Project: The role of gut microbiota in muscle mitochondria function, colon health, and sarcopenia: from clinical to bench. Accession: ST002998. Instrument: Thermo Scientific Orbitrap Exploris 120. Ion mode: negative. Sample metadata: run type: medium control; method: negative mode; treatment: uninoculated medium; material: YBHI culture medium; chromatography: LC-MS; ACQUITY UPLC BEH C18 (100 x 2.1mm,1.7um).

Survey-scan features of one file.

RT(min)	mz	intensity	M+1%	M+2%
3.79	657.3	6.3e5	-	-
3.79	430.2	4.7e5	-	-
3.79	699.3	3.7e5	-	-
3.79	698.3	3.4e5	-	-
3.79	283.3	3.2e5	-	-
3.79	698.8	2.5e5	-	-
3.79	643.3	1.8e5	-	-
3.79	581.3	1.8e5	-	-
3.79	538.2	1.6e5	-	-
3.79	697.3	1.5e5	-	-
3.80	626.3	3.2e6	32	-
3.80	235.0	2.2e6	-	-
3.80	186.0	1.9e6	-	-
3.80	299.1	1.4e6	-	-
3.80	305.0	1.3e6	-	-
3.80	456.2	9.3e5	-	-
3.80	423.1	9.0e5	16	-
3.80	476.1	8.8e5	-	-
3.80	142.1	8.1e5	-	-
3.80	367.1	7.3e5	-	-
3.80	528.2	7.3e5	-	-
3.80	247.0	7.1e5	-	-
3.80	598.2	6.8e5	-	-
3.80	200.1	5.9e5	-	-
3.80	390.1	5.7e5	-	-
3.80	380.1	4.3e5	-	-
3.80	647.2	4.2e5	-	-
3.80	449.2	4.1e5	-	-
3.80	400.2	3.9e5	-	-
3.80	277.1	3.4e5	-	-
3.80	940.3	3.2e5	-	-
3.80	491.2	2.6e5	-	-
3.80	398.1	2.4e5	-	-
3.80	877.3	2.2e5	-	-
3.80	499.1	1.7e5	-	-
3.81	358.1	3.1e6	-	-
3.81	239.1	2.1e6	-	-
3.81	384.1	1.8e6	-	-
3.81	639.8	1.5e6	29	-
3.81	129.0	1.4e6	-	-
3.81	640.3	1.1e6	22	-
3.81	229.1	1.0e6	-	-
3.81	273.1	9.5e5	-	-
3.81	1017.5	6.8e5	36	-
3.81	924.0	2.1e5	-	-
3.81	706.3	1.8e5	-	-
3.81	553.3	1.7e5	-	-
3.82	284.1	3.1e6	-	-
3.82	262.1	2.4e6	-	-
3.82	516.2	2.2e6	-	-
3.82	540.2	1.2e6	-	-
3.82	572.3	9.3e5	34	-
3.82	363.1	8.7e5	-	-
3.82	504.2	8.2e5	-	-
3.82	446.2	6.1e5	-	-
3.82	429.2	5.6e5	-	-
3.82	1017.0	5.5e5	75	-
3.82	156.0	4.3e5	-	-
3.82	478.2	4.2e5	-	-
3.82	461.2	4.1e5	-	-
3.82	765.2	3.7e5	-	-
3.82	571.2	2.7e5	-	-
3.82	924.5	1.7e5	-	-
3.83	716.3	2.7e6	39	-
3.83	263.1	2.2e6	-	-
3.83	143.0	2.1e6	-	-
3.83	505.2	2.0e6	26	-
3.83	97.0	1.8e6	-	-
3.83	287.6	1.6e6	-	-
3.83	727.3	1.5e6	37	-
3.83	216.1	1.5e6	-	-
3.83	113.0	1.4e6	-	-
3.83	119.0	1.1e6	-	-
3.83	411.2	1.0e6	-	-
3.83	83.0	8.7e5	-	-
3.83	323.1	8.2e5	-	-
3.83	75.9	7.7e5	-	-
3.83	823.4	7.2e5	-	-
3.83	645.3	7.0e5	-	-
3.83	497.2	6.4e5	-	-
3.83	377.1	6.0e5	-	-
3.83	140.0	5.6e5	-	-
3.83	411.7	5.3e5	-	-
3.83	527.2	5.1e5	-	-
3.83	701.3	4.4e5	-	-
3.83	75.0	4.1e5	-	-
3.83	442.2	3.9e5	-	-
3.83	172.1	3.6e5	-	-
3.83	700.3	3.1e5	-	-
3.83	472.3	2.6e5	-	-
3.84	302.1	2.7e6	-	-
3.84	275.1	2.3e6	-	-
3.84	248.0	1.5e6	-	-
3.84	281.1	1.5e6	-	-
3.84	569.2	1.4e6	-	-
3.84	376.1	1.1e6	-	-
3.84	276.1	1.0e6	-	-
3.84	744.3	9.2e5	28	-
3.84	526.8	8.9e5	-	-
3.84	634.8	7.2e5	-	-
